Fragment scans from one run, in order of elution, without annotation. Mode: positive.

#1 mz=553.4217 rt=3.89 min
strong (>30%): 405.372
medium (5-30%): 59.063 184.074 195.036 322.217 351.200 405.217 405.257 405.278 405.307 405.421 433.018 478.329 478.364 493.004 493.038 510.981 535.423

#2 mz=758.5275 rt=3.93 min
strong (>30%): 184.073 740.523
weak (<5%): 599.467 656.160 698.168

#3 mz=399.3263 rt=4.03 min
strong (>30%): 149.023
medium (5-30%): 167.033 279.159 391.284 399.324

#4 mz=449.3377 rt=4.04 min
strong (>30%): 59.063 399.325
medium (5-30%): 149.023 279.157 299.173 391.287 399.263 439.339 449.343
weak (<5%): 167.035 279.172 333.327 399.242 439.379

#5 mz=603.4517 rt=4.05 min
strong (>30%): 415.338 527.385 603.457
medium (5-30%): 59.064 149.075 338.307 391.285 399.322 449.029 497.402 545.399
weak (<5%): 267.268 296.298 449.307 449.336 449.358 497.256 545.480

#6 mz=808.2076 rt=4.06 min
strong (>30%): 796.553
medium (5-30%): 184.074 614.181 808.213

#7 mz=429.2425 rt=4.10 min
strong (>30%): 195.036 371.054
medium (5-30%): 310.998 329.008 429.240
weak (<5%): 268.951

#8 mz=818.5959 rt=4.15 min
strong (>30%): 818.592
medium (5-30%): 184.073 800.580
weak (<5%): 635.466 759.459 816.005

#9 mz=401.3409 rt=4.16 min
strong (>30%): 195.036 371.055 371.315 401.342
medium (5-30%): 184.853 241.180 259.190 268.952 310.995 326.337 329.008 371.395 383.327
weak (<5%): 295.003 353.046 371.247

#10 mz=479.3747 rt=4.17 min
strong (>30%): 195.032 371.054 383.333 401.190 401.339 419.356 479.370
medium (5-30%): 151.075 153.054 165.092 241.179 259.195 311.001 329.013 371.309 371.327 401.363 461.368

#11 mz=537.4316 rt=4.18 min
strong (>30%): 59.063 479.375 537.429
medium (5-30%): 195.036 279.197 300.056 311.000 329.002 335.261 371.053 371.313 371.397 393.005 401.337 401.389 419.354 462.365 479.401

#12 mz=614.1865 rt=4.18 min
strong (>30%): 614.181
medium (5-30%): 479.372 537.423 555.170
weak (<5%): 239.002 329.019 401.338 415.255 419.353 454.980 461.369 479.313 496.153 537.222 537.259 537.333 572.056 612.239

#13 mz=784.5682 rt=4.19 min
strong (>30%): 614.182 784.571
medium (5-30%): 184.073 555.168 766.543
weak (<5%): 537.421 625.479 674.238

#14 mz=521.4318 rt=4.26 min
strong (>30%): 521.433
medium (5-30%): 59.063 195.037
weak (<5%): 184.066 374.967 391.073 418.978 437.006 461.381 461.911 463.379 503.372 503.445 504.306

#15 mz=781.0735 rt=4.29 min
strong (>30%): 580.435 587.054
medium (5-30%): 184.072 562.423 580.539 781.082
weak (<5%): 429.044

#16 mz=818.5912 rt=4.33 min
strong (>30%): 818.593
medium (5-30%): 184.073 800.582
weak (<5%): 759.461

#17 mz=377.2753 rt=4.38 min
strong (>30%): 377.273
medium (5-30%): 256.962 274.975 292.986
weak (<5%): 98.976 183.190 209.081 214.955 252.910 256.984 274.120 288.990 316.995 317.015 317.028 335.030 359.362 375.277

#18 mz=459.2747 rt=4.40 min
strong (>30%): 217.017
medium (5-30%): 377.272 411.049 459.276
weak (<5%): 274.974 395.279

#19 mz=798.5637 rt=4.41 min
strong (>30%): 756.550 798.555
medium (5-30%): 184.072 780.552
weak (<5%): 615.500 639.496 657.511

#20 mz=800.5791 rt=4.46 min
strong (>30%): 782.570 800.574
medium (5-30%): 184.072
weak (<5%): 519.416 588.058

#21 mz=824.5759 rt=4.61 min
strong (>30%): 806.569 824.575
medium (5-30%): 184.072
weak (<5%): 630.156 630.183 665.515 683.523 788.528

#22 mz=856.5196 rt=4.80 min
strong (>30%): 671.502 798.564
medium (5-30%): 184.073 780.557

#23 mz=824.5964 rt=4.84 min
strong (>30%): 184.072 784.564 806.569
medium (5-30%): 630.177 665.511 765.499
weak (<5%): 641.513 683.521 784.482

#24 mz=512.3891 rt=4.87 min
strong (>30%): 375.328 391.359 407.351 435.347 495.371
medium (5-30%): 141.056 327.200 335.332 357.314 371.330 373.350 379.357 389.344 399.325 417.338 421.370 431.356 449.363

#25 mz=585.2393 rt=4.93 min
strong (>30%): 195.035 445.368
medium (5-30%): 385.347 399.363 403.360 417.374 427.357 445.329 524.981 585.239
weak (<5%): 366.981 373.070

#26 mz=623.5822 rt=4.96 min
strong (>30%): 327.291 369.349 623.583
medium (5-30%): 59.062 285.280 286.250 324.327 337.274 369.225 369.386 371.056 547.522 605.467
weak (<5%): 161.132 215.176 326.991 339.286 369.274

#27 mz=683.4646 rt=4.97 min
strong (>30%): 623.506 623.585 683.470
medium (5-30%): 59.063 286.249 327.293 337.274 369.349 371.057 563.289 605.486 623.166 623.325 623.385 623.407 623.451 641.200 665.031

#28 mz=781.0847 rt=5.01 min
strong (>30%): 587.052 781.081
medium (5-30%): 445.367 463.379
weak (<5%): 184.073 403.359 427.357 429.043

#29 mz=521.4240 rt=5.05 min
strong (>30%): 59.063 503.457 521.426
medium (5-30%): 195.036 294.279 461.009 461.458 485.451 504.310
weak (<5%): 184.071 327.177 409.079 438.223 461.431 468.422

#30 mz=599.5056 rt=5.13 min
strong (>30%): 461.404 599.502
medium (5-30%): 419.352 429.370
weak (<5%): 177.091 411.362 444.386 597.611

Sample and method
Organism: Rattus norvegicus
Preparation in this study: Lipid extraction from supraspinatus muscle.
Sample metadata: health: rotator cuff tear; setting: right shoulder; material: supraspinatus muscle; time: 30 days after surgery
Title: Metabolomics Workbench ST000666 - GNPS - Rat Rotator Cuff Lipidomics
